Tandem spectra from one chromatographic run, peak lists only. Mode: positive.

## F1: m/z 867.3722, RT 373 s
- 437.191 54
- 453.165 999
- 454.169 273
- 455.162 116

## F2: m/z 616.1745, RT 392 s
- 102.060 94
- 127.097 70
- 129.106 72
- 159.061 70
- 198.084 114
- 226.952 68
- 264.005 93
- 285.168 78
- 343.126 68
- 352.195 69
- 357.138 69
- 357.809 76
- 407.368 70
- 430.145 90
- 475.072 70
- 492.680 73
- 499.325 77
- 517.472 74
- 555.156 117
- 556.181 77
- 557.162 533
- 558.100 92
- 558.160 141
- 559.169 68
- 571.128 70
- 582.124 69
- 614.180 146
- 616.174 999

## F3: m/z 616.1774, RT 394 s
- 68.880 53
- 133.084 57
- 141.080 59
- 224.016 57
- 236.998 48
- 239.068 60
- 301.136 56
- 307.193 46
- 347.204 48
- 354.723 49
- 391.830 48
- 397.695 55
- 409.157 52
- 414.203 51
- 432.897 50
- 498.162 48
- 526.362 49
- 542.134 50
- 543.147 49
- 555.168 48
- 557.164 594
- 558.165 177
- 558.262 65
- 559.166 75
- 569.681 49
- 582.333 57
- 614.174 88
- 616.176 999

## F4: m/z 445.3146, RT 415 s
- 103.127 73
- 131.083 61
- 142.957 77
- 147.118 73
- 164.935 95
- 165.053 80
- 175.116 83
- 178.013 61
- 183.112 70
- 185.086 101
- 207.106 63
- 208.912 85
- 229.195 91
- 234.114 72
- 249.154 62
- 260.128 101
- 274.047 76
- 323.024 69
- 327.185 66
- 362.287 81
- 365.161 70
- 369.191 61
- 383.154 70
- 385.172 61
- 389.217 69
- 413.086 77
- 417.173 106
- 445.311 999

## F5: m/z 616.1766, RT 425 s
- 86.105 141
- 140.076 113
- 154.068 174
- 223.100 107
- 233.194 111
- 244.896 109
- 251.160 104
- 295.157 100
- 308.881 139
- 311.188 128
- 313.908 115
- 315.202 113
- 319.223 102
- 320.236 126
- 322.274 104
- 328.193 104
- 333.105 133
- 341.215 139
- 343.282 107
- 362.174 122
- 421.182 102
- 439.315 150
- 473.698 128
- 491.086 120
- 557.164 268
- 558.165 109
- 614.177 128
- 616.174 999

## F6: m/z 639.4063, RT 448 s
- 133.098 106
- 141.018 83
- 177.184 89
- 184.073 331
- 206.109 109
- 269.104 94
- 276.987 86
- 280.102 84
- 283.101 117
- 290.179 98
- 301.143 136
- 303.026 76
- 307.220 89
- 345.188 78
- 345.236 99
- 359.217 101
- 363.250 157
- 364.265 76
- 371.869 101
- 399.249 93
- 478.320 106
- 489.215 81
- 492.298 104
- 501.283 81
- 526.306 101
- 553.041 79
- 637.327 96
- 639.408 999

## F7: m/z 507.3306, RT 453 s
- 90.058 114
- 143.060 100
- 164.923 107
- 170.979 85
- 184.076 100
- 200.112 136
- 224.891 110
- 255.895 92
- 264.953 81
- 265.215 168
- 294.130 85
- 301.146 85
- 301.926 121
- 304.803 83
- 314.133 87
- 315.194 96
- 319.131 81
- 345.125 94
- 352.285 101
- 398.813 105
- 401.242 118
- 407.245 90
- 421.213 101
- 446.476 83
- 479.064 89
- 485.039 87
- 505.779 100
- 507.326 999

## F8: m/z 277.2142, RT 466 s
- 82.953 205
- 91.068 103
- 105.084 174
- 108.929 120
- 116.058 120
- 117.072 146
- 121.031 291
- 149.026 999
- 149.051 146
- 150.923 56
- 167.038 75
- 179.088 214
- 192.091 235
- 204.085 115
- 205.100 216
- 218.108 85
- 219.116 132
- 231.034 115
- 231.134 110
- 236.166 181
- 257.149 125

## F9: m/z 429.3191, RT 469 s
- 95.093 68
- 97.108 50
- 101.105 57
- 123.084 74
- 130.083 47
- 132.102 64
- 140.076 49
- 145.055 68
- 164.923 52
- 219.060 57
- 234.123 47
- 235.085 57
- 245.120 57
- 245.154 57
- 250.974 52
- 282.109 52
- 295.109 53
- 306.131 45
- 324.325 135
- 325.339 68
- 343.222 64
- 351.253 52
- 357.231 49
- 359.216 55
- 367.303 49
- 373.216 82
- 413.195 61
- 429.319 999

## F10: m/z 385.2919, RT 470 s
- 85.116 62
- 95.091 187
- 135.084 83
- 157.137 76
- 164.155 75
- 168.111 72
- 170.055 86
- 175.155 102
- 177.132 99
- 207.178 66
- 211.070 78
- 213.163 66
- 223.132 73
- 239.175 68
- 262.265 88
- 285.222 69
- 287.199 95
- 287.243 69
- 288.066 85
- 303.278 73
- 306.287 86
- 324.327 190
- 325.326 92
- 327.221 80
- 330.179 68
- 343.156 66
- 346.234 68
- 385.291 999

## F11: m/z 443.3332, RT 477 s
- 93.080 97
- 107.091 128
- 121.103 154
- 132.109 113
- 140.076 138
- 142.950 150
- 145.103 150
- 152.083 121
- 155.012 106
- 159.084 116
- 164.936 94
- 167.018 94
- 168.078 152
- 184.076 123
- 185.013 106
- 191.144 128
- 224.111 101
- 249.070 111
- 255.085 97
- 257.226 147
- 304.932 121
- 311.163 97
- 313.249 113
- 313.281 109
- 330.173 99
- 355.210 113
- 359.154 106
- 443.333 999

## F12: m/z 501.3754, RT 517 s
- 54.964 67
- 111.030 68
- 125.079 65
- 142.954 79
- 151.077 69
- 164.933 59
- 177.097 53
- 183.063 56
- 185.083 56
- 195.177 61
- 205.129 61
- 206.092 87
- 213.006 78
- 272.979 69
- 275.916 75
- 283.258 79
- 286.876 79
- 290.114 65
- 300.346 53
- 313.172 63
- 329.043 57
- 329.292 87
- 335.288 57
- 371.164 73
- 404.225 59
- 418.428 63
- 481.272 54
- 501.376 999

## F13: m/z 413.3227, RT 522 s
- 99.044 50
- 107.059 53
- 109.105 47
- 119.087 105
- 123.119 58
- 138.130 50
- 142.953 51
- 142.977 63
- 151.150 48
- 153.064 51
- 164.928 57
- 172.070 61
- 189.159 42
- 243.071 42
- 245.035 56
- 249.119 42
- 254.148 59
- 271.162 57
- 283.268 48
- 285.971 50
- 293.213 52
- 309.258 63
- 339.311 50
- 352.192 56
- 371.152 42
- 371.275 50
- 411.326 58
- 413.323 999

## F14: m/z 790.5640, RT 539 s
- 150.135 78
- 153.915 82
- 161.129 104
- 184.076 999
- 185.081 142
- 186.083 78
- 193.202 81
- 264.846 96
- 265.248 88
- 266.262 103
- 303.971 81
- 310.171 90
- 341.293 78
- 399.209 94
- 424.247 96
- 427.220 94
- 447.308 84
- 448.385 81
- 479.852 88
- 496.337 88
- 605.547 194
- 606.552 172
- 607.548 119
- 690.648 97
- 725.760 84
- 772.548 155
- 788.556 94
- 790.559 166

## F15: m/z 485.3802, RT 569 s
- 75.974 164
- 80.990 127
- 93.071 100
- 95.089 154
- 115.043 139
- 121.112 102
- 135.045 91
- 149.020 127
- 161.094 129
- 167.092 118
- 194.162 129
- 196.181 170
- 197.129 161
- 210.202 123
- 229.066 91
- 261.130 104
- 287.197 166
- 313.133 104
- 315.184 111
- 360.191 98
- 403.275 116
- 403.359 89
- 408.393 89
- 410.247 111
- 416.207 100
- 433.137 143
- 483.342 120
- 485.379 999

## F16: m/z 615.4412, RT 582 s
- 87.050 82
- 89.063 71
- 97.105 73
- 98.924 117
- 133.084 81
- 134.092 76
- 157.089 75
- 188.037 82
- 193.083 65
- 230.213 95
- 231.073 73
- 259.164 71
- 300.118 71
- 312.296 99
- 333.241 72
- 335.175 102
- 335.222 65
- 335.255 79
- 343.302 76
- 367.164 76
- 387.250 88
- 409.143 66
- 413.335 66
- 449.289 66
- 455.177 75
- 480.116 72
- 577.400 82
- 615.442 999

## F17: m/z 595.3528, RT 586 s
- 72.921 138
- 107.093 112
- 151.116 105
- 166.089 101
- 177.107 118
- 203.127 99
- 212.207 144
- 216.178 101
- 225.094 109
- 233.072 120
- 233.203 118
- 281.095 118
- 291.162 101
- 311.296 107
- 318.290 136
- 324.279 111
- 327.239 103
- 356.259 103
- 361.237 138
- 362.310 103
- 393.212 107
- 482.582 114
- 512.904 116
- 517.366 112
- 537.395 999
- 538.395 512
- 539.398 130
- 579.550 132

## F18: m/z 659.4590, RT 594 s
- 86.103 105
- 117.079 100
- 124.089 106
- 133.088 102
- 144.122 111
- 145.100 98
- 189.123 106
- 265.111 110
- 305.140 103
- 324.128 118
- 333.137 114
- 334.129 146
- 353.206 222
- 372.187 111
- 379.292 100
- 390.272 111
- 395.200 95
- 406.146 97
- 417.234 106
- 418.252 100
- 493.387 103
- 547.333 264
- 577.459 140
- 581.300 113
- 599.442 434
- 599.476 114
- 600.430 113
- 659.461 999

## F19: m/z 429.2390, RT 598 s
- 95.091 120
- 98.109 101
- 107.088 91
- 135.118 91
- 143.019 158
- 156.137 88
- 161.030 85
- 179.150 105
- 189.017 152
- 202.854 89
- 216.964 99
- 221.059 89
- 268.270 94
- 288.339 85
- 301.142 175
- 302.142 154
- 378.271 103
- 391.353 123
- 393.045 87
- 393.325 85
- 393.992 89
- 406.034 92
- 412.343 87
- 413.266 999
- 414.269 368
- 415.277 134
- 419.307 95
- 427.301 127

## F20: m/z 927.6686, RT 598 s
- 82.953 137
- 233.175 87
- 239.993 117
- 250.904 102
- 259.158 106
- 273.107 125
- 305.143 96
- 322.873 142
- 345.365 127
- 349.199 104
- 399.122 114
- 403.155 114
- 407.068 83
- 413.264 133
- 414.280 106
- 448.106 83
- 499.250 94
- 535.346 100
- 537.394 999
- 538.298 110
- 538.397 572
- 539.394 144
- 540.392 114
- 586.979 87
- 610.314 87
- 696.447 87
- 923.018 100
- 925.589 156

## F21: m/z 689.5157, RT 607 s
- 89.063 146
- 116.907 141
- 117.092 150
- 129.097 193
- 165.096 116
- 174.997 126
- 190.902 139
- 193.050 137
- 205.040 131
- 208.103 118
- 226.904 141
- 233.913 120
- 284.269 137
- 305.154 122
- 312.215 137
- 333.133 124
- 353.140 118
- 369.309 137
- 371.148 129
- 376.294 120
- 399.273 154
- 413.303 199
- 423.211 133
- 511.081 131
- 556.275 133
- 581.224 122
- 632.444 253
- 689.515 999

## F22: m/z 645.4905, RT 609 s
- 80.956 59
- 85.110 64
- 108.088 55
- 117.094 63
- 138.923 58
- 142.953 55
- 147.079 79
- 149.102 61
- 161.093 54
- 177.121 55
- 183.981 72
- 199.098 66
- 205.103 54
- 242.073 72
- 253.154 54
- 257.082 68
- 258.914 63
- 282.151 59
- 311.127 62
- 364.666 58
- 383.216 55
- 385.231 66
- 398.316 58
- 487.817 60
- 535.272 60
- 587.383 56
- 641.995 57
- 645.490 999

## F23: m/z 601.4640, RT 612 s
- 190.902 75
- 195.102 68
- 197.120 60
- 209.082 65
- 211.958 69
- 229.903 100
- 233.075 68
- 253.145 83
- 286.833 72
- 290.883 72
- 305.240 60
- 317.227 71
- 322.242 65
- 339.103 83
- 349.196 61
- 354.187 60
- 371.165 65
- 386.778 64
- 399.206 72
- 433.364 60
- 462.515 82
- 501.029 60
- 511.225 80
- 556.544 64
- 598.450 91
- 599.213 63
- 599.466 82
- 601.465 999

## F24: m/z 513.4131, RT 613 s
- 97.106 36
- 103.071 48
- 121.109 58
- 205.160 44
- 220.023 36
- 243.095 37
- 247.103 35
- 249.142 37
- 250.257 37
- 265.222 47
- 283.281 35
- 284.276 34
- 311.138 42
- 313.334 42
- 318.790 42
- 325.200 38
- 327.199 52
- 340.914 37
- 347.278 46
- 351.294 39
- 352.162 36
- 353.159 37
- 371.168 86
- 400.187 33
- 441.371 46
- 445.410 41
- 455.387 34
- 513.412 999

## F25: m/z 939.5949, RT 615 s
- 209.079 70
- 219.201 59
- 248.160 60
- 381.425 63
- 409.229 57
- 416.169 68
- 471.229 71
- 473.282 70
- 505.792 57
- 527.392 64
- 528.293 63
- 529.305 152
- 530.299 61
- 584.349 102
- 585.355 70
- 637.303 58
- 638.309 102
- 675.363 143
- 693.357 63
- 694.365 126
- 732.414 74
- 750.422 71
- 751.436 101
- 751.529 61
- 786.564 58
- 880.739 58
- 936.654 89
- 939.597 999

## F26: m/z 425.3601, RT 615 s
- 106.075 105
- 107.091 93
- 111.087 112
- 139.075 96
- 167.151 88
- 169.167 110
- 177.089 88
- 193.081 79
- 201.100 133
- 207.175 121
- 211.119 100
- 239.055 79
- 258.160 86
- 288.181 117
- 322.142 91
- 322.167 147
- 335.299 86
- 351.208 88
- 367.184 124
- 373.350 96
- 374.096 98
- 389.170 82
- 389.232 100
- 391.360 128
- 392.805 88
- 393.184 79
- 423.375 84
- 425.361 999

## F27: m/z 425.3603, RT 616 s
- 111.119 57
- 113.063 37
- 113.135 44
- 124.050 58
- 133.082 37
- 149.080 64
- 161.025 72
- 164.926 49
- 174.115 59
- 184.889 52
- 189.171 43
- 191.149 43
- 207.098 39
- 213.059 55
- 221.056 56
- 237.120 62
- 242.061 44
- 242.256 42
- 246.925 64
- 249.192 55
- 291.304 44
- 322.206 46
- 325.325 41
- 331.246 40
- 361.920 48
- 423.203 64
- 423.301 90
- 425.360 999

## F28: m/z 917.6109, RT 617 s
- 149.063 134
- 415.177 795
- 416.179 151
- 471.237 427
- 472.237 495
- 527.300 999
- 528.305 240
- 529.302 195
- 563.219 261
- 581.241 338
- 582.243 270
- 583.362 348
- 584.355 206
- 619.290 208
- 620.285 130
- 637.296 771
- 638.300 225
- 639.424 130
- 675.352 160
- 676.348 236
- 676.380 127
- 693.357 374
- 694.360 308
- 695.375 176
- 731.415 200
- 732.420 225
- 749.417 255
- 787.470 147

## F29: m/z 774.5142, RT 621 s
- 90.979 183
- 101.075 144
- 115.079 144
- 157.127 163
- 177.118 175
- 184.077 160
- 199.096 169
- 203.129 155
- 272.907 138
- 302.213 208
- 305.251 155
- 307.182 169
- 314.136 166
- 334.160 180
- 335.212 141
- 352.169 307
- 370.223 144
- 371.176 152
- 411.242 183
- 426.735 163
- 447.295 141
- 513.367 144
- 557.411 163
- 620.913 146
- 714.478 189
- 714.518 141
- 771.523 141
- 774.514 999

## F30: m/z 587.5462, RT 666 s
- 55.005 165
- 107.972 180
- 137.080 255
- 150.108 234
- 175.136 240
- 184.891 282
- 186.134 222
- 186.940 201
- 195.104 171
- 207.034 204
- 211.092 210
- 214.989 183
- 246.931 180
- 297.058 222
- 301.166 177
- 307.224 168
- 314.160 192
- 372.083 165
- 399.272 174
- 412.305 195
- 439.317 201
- 459.501 183
- 487.408 177
- 531.342 168
- 573.514 207
- 585.459 174
- 585.526 198
- 587.543 999

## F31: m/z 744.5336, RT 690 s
- 81.075 143
- 124.094 118
- 157.107 122
- 205.122 132
- 206.897 118
- 248.159 151
- 260.958 139
- 297.130 143
- 322.919 120
- 399.208 132
- 401.212 126
- 407.195 126
- 412.196 122
- 433.002 120
- 437.207 147
- 438.875 118
- 471.150 132
- 512.105 120
- 516.577 118
- 527.362 130
- 539.330 124
- 553.240 128
- 579.417 141
- 601.178 145
- 625.566 178
- 632.406 126
- 742.521 228
- 744.532 999

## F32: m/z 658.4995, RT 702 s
- 110.037 109
- 110.911 142
- 142.941 109
- 158.966 99
- 163.115 135
- 177.012 103
- 193.005 103
- 197.087 107
- 225.040 110
- 227.096 105
- 237.116 116
- 282.088 105
- 291.225 114
- 294.941 101
- 357.126 112
- 375.142 110
- 391.183 105
- 473.104 101
- 521.033 118
- 525.904 107
- 544.360 120
- 545.361 137
- 546.384 101
- 601.432 125
- 634.193 131
- 656.484 326
- 656.591 112
- 658.499 999

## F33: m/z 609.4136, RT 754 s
- 144.118 122
- 157.120 128
- 183.075 134
- 198.062 149
- 210.058 145
- 226.187 136
- 235.131 114
- 241.245 116
- 268.958 120
- 277.064 120
- 282.315 332
- 286.961 136
- 287.133 116
- 287.163 128
- 290.159 132
- 297.899 155
- 299.266 128
- 303.902 116
- 336.871 116
- 343.186 155
- 351.177 136
- 359.192 128
- 408.908 136
- 520.591 126
- 521.573 184
- 538.583 130
- 606.501 124
- 609.415 999

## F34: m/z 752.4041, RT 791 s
- 140.076 154
- 188.108 145
- 203.127 246
- 206.898 127
- 216.925 156
- 222.880 130
- 226.952 169
- 229.108 147
- 237.117 123
- 269.098 132
- 284.924 151
- 286.910 127
- 345.772 127
- 346.208 127
- 352.893 130
- 397.025 130
- 488.337 138
- 504.801 136
- 692.970 125
- 694.530 248
- 695.447 136
- 709.380 999
- 710.383 657
- 711.384 479
- 712.372 327
- 712.464 123
- 712.837 130
- 713.390 127

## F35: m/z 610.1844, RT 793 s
- 133.089 108
- 149.048 108
- 158.964 140
- 167.057 148
- 200.952 239
- 221.089 284
- 222.083 133
- 239.097 193
- 240.095 143
- 266.996 198
- 269.014 200
- 269.053 108
- 270.984 113
- 281.054 284
- 282.310 175
- 285.011 323
- 285.059 113
- 286.009 150
- 287.005 163
- 299.063 471
- 300.067 108
- 355.071 999
- 355.122 119
- 356.072 209
- 357.068 299
- 416.042 124
- 418.996 158
- 419.999 155

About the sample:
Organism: Mus musculus
Instrument: maXis
Method: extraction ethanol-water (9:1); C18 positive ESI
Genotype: specific pathogen free
Extract: ethanol-water (9:1)
Sex: female
Health: healthy
Data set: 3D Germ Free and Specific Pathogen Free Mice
